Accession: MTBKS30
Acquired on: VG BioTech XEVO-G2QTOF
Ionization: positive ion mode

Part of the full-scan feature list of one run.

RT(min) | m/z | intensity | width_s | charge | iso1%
7.35 | 142.123 | 3.7e2 | 5 | - | -
7.35 | 184.990 | 2.5e2 | 5 | - | -
7.35 | 188.958 | 2.2e2 | 2 | - | -
7.35 | 499.247 | 1.9e2 | 1 | - | -
7.35 | 149.931 | 1.1e2 | 2 | - | -
7.36 | 112.518 | 1.7e2 | 6 | - | -
7.36 | 153.128 | 2.5e2 | 4 | - | -
7.37 | 691.368 | 1.4e2 | 5 | - | -
7.37 | 169.976 | 2.2e2 | 5 | - | -
7.37 | 91.505 | 1.3e2 | 3 | - | -
7.37 | 634.309 | 1.2e2 | 3 | - | -
7.37 | 139.990 | 3.1e2 | 2 | - | -
7.37 | 156.991 | 1.7e2 | 5 | - | -
7.40 | 111.521 | 3.3e2 | 10 | - | -
7.40 | 110.021 | 3.1e2 | 3 | - | -
7.40 | 102.033 | 2.4e2 | 7 | - | -
7.40 | 190.956 | 1.9e2 | 2 | - | -
7.41 | 156.968 | 1.1e2 | 3 | - | -
7.41 | 186.986 | 1.1e2 | 3 | - | -
7.41 | 186.981 | 2.2e2 | 1 | - | -
7.41 | 131.536 | 1.2e2 | 3 | - | -
7.42 | 153.125 | 1.5e2 | 3 | - | -
7.43 | 171.993 | 1.6e2 | 4 | - | -
7.43 | 267.194 | 1.1e2 | 2 | - | -
7.44 | 90.502 | 1.6e2 | 4 | - | -
7.44 | 251.197 | 2.7e2 | 2 | - | -
7.44 | 261.052 | 1.5e2 | 2 | - | -
7.44 | 188.957 | 1.3e2 | 1 | - | -
7.45 | 245.077 | 1.7e2 | 3 | - | -
7.45 | 171.153 | 1.5e2 | 3 | - | -
7.45 | 185.151 | 1.3e2 | 8 | - | -
7.46 | 150.028 | 2.1e2 | 2 | - | -
7.46 | 148.061 | 1.1e2 | 4 | - | -
7.46 | 1120.104 | 1.2e2 | 2 | - | -
7.47 | 512.308 | 1.3e2 | 2 | 1 | 51
7.47 | 195.995 | 1.2e2 | 3 | - | -
7.47 | 95.084 | 1.1e2 | 2 | - | -
7.48 | 158.004 | 1.6e2 | 2 | - | -
7.48 | 1119.868 | 1.6e2 | 3 | - | -
7.48 | 188.955 | 1.9e2 | 1 | - | -
7.48 | 450.222 | 1.2e2 | 2 | - | -
7.49 | 505.196 | 1.4e2 | 3 | - | -
7.49 | 169.976 | 1.9e2 | 2 | - | -
7.49 | 190.958 | 1.4e2 | 4 | - | -
7.49 | 182.961 | 1.4e2 | 4 | - | -
7.50 | 147.931 | 1.7e2 | 2 | - | -
7.50 | 91.503 | 1.5e2 | 3 | - | -
7.50 | 1120.354 | 1.4e2 | 1 | - | -
7.50 | 269.216 | 1.3e2 | 2 | - | -
7.50 | 295.231 | 1.1e2 | 2 | - | -
7.51 | 149.026 | 2.4e2 | 2 | - | -
7.51 | 1119.853 | 1.1e2 | 1 | - | -
7.51 | 102.033 | 1.5e2 | 3 | - | -
7.51 | 186.953 | 1.4e2 | 4 | - | -
7.51 | 293.208 | 1.2e2 | 5 | - | -
7.52 | 184.988 | 2.9e2 | 3 | - | -
7.52 | 149.020 | 2.3e2 | 2 | - | -
7.52 | 355.099 | 1.7e2 | 3 | - | -
7.52 | 186.982 | 2.0e2 | 8 | - | -
7.52 | 153.126 | 1.5e2 | 3 | - | -
7.52 | 130.962 | 1.2e2 | 4 | - | -
7.52 | 131.530 | 1.1e2 | 2 | - | -
7.53 | 130.051 | 1.4e2 | 2 | - | -
7.53 | 112.518 | 1.4e2 | 4 | - | -
7.53 | 156.987 | 1.1e2 | 2 | - | -
7.53 | 149.931 | 1.6e2 | 5 | - | -
7.53 | 131.535 | 1.4e2 | 4 | - | -
7.53 | 139.987 | 2.8e2 | 7 | - | -
7.53 | 128.951 | 1.4e2 | 4 | - | -
7.53 | 253.215 | 1.1e2 | 3 | - | -
7.54 | 90.505 | 3.2e2 | 5 | - | -
7.54 | 580.318 | 1.4e2 | 3 | - | -
7.56 | 171.150 | 1.8e2 | 4 | - | -
7.56 | 199.173 | 1.3e2 | 4 | - | -
7.57 | 156.992 | 1.3e2 | 3 | - | -
7.58 | 131.531 | 1.6e2 | 3 | - | -
7.58 | 188.955 | 1.4e2 | 3 | - | -
7.58 | 190.954 | 1.3e2 | 1 | - | -
7.58 | 269.213 | 1.1e2 | 3 | - | -
7.59 | 148.061 | 1.3e2 | 5 | - | -
7.59 | 169.981 | 1.7e2 | 1 | - | -
7.59 | 160.096 | 1.4e2 | 3 | - | -
7.59 | 167.145 | 1.2e2 | 1 | - | -
7.59 | 153.128 | 1.7e2 | 3 | - | -
7.59 | 154.991 | 1.5e2 | 1 | - | -
7.59 | 188.958 | 1.4e2 | 2 | - | -
7.59 | 223.987 | 1.4e2 | 5 | - | -
7.59 | 130.968 | 1.3e2 | 2 | - | -
7.60 | 113.019 | 1.3e2 | 5 | - | -
7.61 | 90.508 | 2.1e2 | 1 | - | -
7.61 | 169.978 | 1.6e2 | 2 | - | -
7.61 | 225.187 | 1.6e2 | 1 | - | -
7.61 | 186.955 | 1.6e2 | 8 | - | -
7.61 | 295.220 | 1.2e2 | 2 | - | -
7.62 | 111.519 | 1.8e2 | 2 | - | -
7.62 | 153.135 | 1.3e2 | 2 | - | -
7.62 | 139.989 | 2.3e2 | 4 | - | -
7.62 | 190.961 | 1.3e2 | 3 | - | -
7.63 | 195.992 | 1.6e2 | 2 | - | -
7.63 | 130.964 | 1.3e2 | 3 | - | -
7.63 | 128.949 | 1.2e2 | 2 | - | -
7.63 | 199.170 | 1.4e2 | 2 | - | -
7.63 | 182.986 | 1.2e2 | 5 | - | -
7.63 | 169.977 | 1.8e2 | 7 | - | -
7.63 | 89.506 | 1.4e2 | 2 | - | -
7.64 | 163.038 | 2.8e2 | 2 | - | -
7.64 | 130.050 | 1.8e2 | 3 | - | -
7.65 | 102.034 | 2.0e2 | 2 | - | -
7.65 | 147.932 | 1.8e2 | 1 | - | -
7.65 | 153.128 | 2.0e2 | 1 | - | -
7.65 | 186.982 | 1.8e2 | 3 | - | -
7.65 | 182.965 | 1.5e2 | 1 | - | -
7.65 | 325.178 | 1.1e2 | 2 | - | -
7.65 | 130.966 | 1.4e2 | 2 | - | -
7.66 | 142.122 | 3.5e2 | 10 | - | -
7.66 | 90.505 | 2.6e2 | 5 | - | -
7.66 | 156.988 | 2.3e2 | 1 | - | -
7.66 | 449.106 | 1.6e2 | 2 | - | -
7.66 | 149.933 | 1.5e2 | 6 | - | -
7.67 | 269.214 | 1.8e2 | 6 | - | -
7.67 | 171.148 | 1.3e2 | 4 | - | -
7.67 | 251.204 | 1.9e2 | 5 | - | -
7.67 | 171.993 | 1.5e2 | 2 | - | -
7.67 | 94.043 | 1.9e2 | 4 | - | -
7.67 | 223.988 | 1.4e2 | 6 | - | -
7.67 | 158.003 | 1.2e2 | 5 | - | -
7.68 | 148.059 | 1.9e2 | 8 | - | -
7.68 | 327.091 | 1.3e2 | 6 | - | -
7.69 | 135.112 | 1.1e2 | 4 | - | -
7.69 | 253.222 | 1.1e2 | 5 | - | -
7.69 | 139.987 | 2.7e2 | 4 | - | -
7.69 | 529.216 | 2.4e2 | 5 | - | -
7.69 | 309.111 | 1.6e2 | 5 | - | -
7.73 | 1059.328 | 4.1e2 | 4 | - | -
7.73 | 304.567 | 3.9e2 | 5 | - | -
7.73 | 346.598 | 3.6e2 | 5 | - | -
7.73 | 163.037 | 3.5e2 | 5 | - | -
7.73 | 305.572 | 3.2e2 | 5 | - | -
7.73 | 556.265 | 2.9e2 | 5 | - | -
7.73 | 1060.360 | 2.4e2 | 4 | - | -
7.73 | 556.245 | 2.4e2 | 5 | - | -
7.73 | 141.984 | 1.6e2 | 6 | - | -
7.73 | 553.222 | 1.2e2 | 5 | - | -
7.74 | 528.238 | 3.3e2 | 6 | - | -
7.74 | 324.088 | 3.1e2 | 6 | - | -
7.74 | 326.585 | 3.0e2 | 5 | - | -
7.74 | 1038.414 | 1.7e2 | 5 | - | -
7.74 | 165.981 | 1.5e2 | 5 | - | -
7.74 | 323.589 | 1.4e2 | 6 | - | -
7.74 | 560.167 | 1.1e2 | 6 | - | -
7.75 | 251.197 | 1.8e2 | 7 | - | -
7.75 | 139.990 | 1.5e2 | 2 | - | -
7.75 | 171.144 | 1.2e2 | 6 | - | -
7.75 | 328.625 | 1.1e2 | 5 | - | -
7.76 | 551.141 | 1.4e2 | 6 | - | -
7.79 | 184.987 | 3.6e2 | 5 | - | -
7.79 | 90.509 | 3.0e2 | 4 | - | -
7.79 | 163.039 | 3.0e2 | 2 | - | -
7.79 | 185.153 | 1.9e2 | 2 | - | -
7.79 | 188.959 | 1.8e2 | 8 | - | -
7.79 | 113.020 | 1.3e2 | 2 | - | -
7.79 | 186.978 | 1.2e2 | 2 | - | -
7.79 | 188.954 | 1.3e2 | 4 | - | -
7.79 | 213.187 | 1.1e2 | 6 | - | -
7.80 | 142.120 | 2.8e2 | 2 | - | -
7.80 | 513.191 | 2.3e2 | 1 | - | -
7.80 | 182.960 | 1.3e2 | 2 | - | -
7.80 | 171.148 | 1.4e2 | 6 | - | -
7.81 | 269.213 | 3.0e2 | 2 | - | -
7.81 | 89.508 | 1.3e2 | 3 | - | -
7.81 | 197.156 | 1.2e2 | 3 | - | -
7.82 | 169.087 | 1.2e2 | 2 | - | -
7.83 | 90.505 | 3.4e2 | 5 | - | -
7.83 | 186.980 | 2.4e2 | 6 | - | -
7.83 | 512.196 | 2.3e2 | 2 | 1 | 26
7.83 | 199.170 | 1.4e2 | 6 | - | -
7.83 | 186.958 | 1.3e2 | 3 | - | -
7.83 | 112.518 | 2.3e2 | 7 | - | -
7.83 | 94.045 | 1.8e2 | 3 | - | -
7.83 | 149.930 | 1.3e2 | 4 | - | -
7.83 | 181.159 | 1.2e2 | 2 | - | -
7.83 | 102.032 | 1.2e2 | 2 | - | -
7.84 | 223.989 | 2.3e2 | 4 | - | -
7.84 | 153.128 | 1.7e2 | 7 | - | -
7.85 | 295.227 | 1.9e2 | 3 | - | -
7.85 | 269.216 | 1.7e2 | 3 | - | -
7.85 | 251.203 | 1.7e2 | 5 | - | -
7.85 | 190.962 | 1.2e2 | 3 | - | -
7.85 | 163.042 | 2.6e2 | 4 | - | -
7.85 | 128.950 | 1.3e2 | 3 | - | -
7.88 | 142.123 | 3.8e2 | 6 | - | -
7.88 | 113.020 | 1.7e2 | 4 | - | -
7.88 | 355.110 | 1.2e2 | 4 | - | -
7.88 | 91.502 | 1.8e2 | 4 | - | -
7.88 | 186.956 | 1.3e2 | 1 | - | -
7.88 | 190.955 | 1.1e2 | 3 | - | -
7.89 | 182.963 | 1.6e2 | 2 | - | -
7.90 | 130.049 | 2.1e2 | 2 | - | -
7.90 | 158.003 | 1.3e2 | 7 | - | -
7.90 | 449.105 | 2.0e2 | 5 | - | -
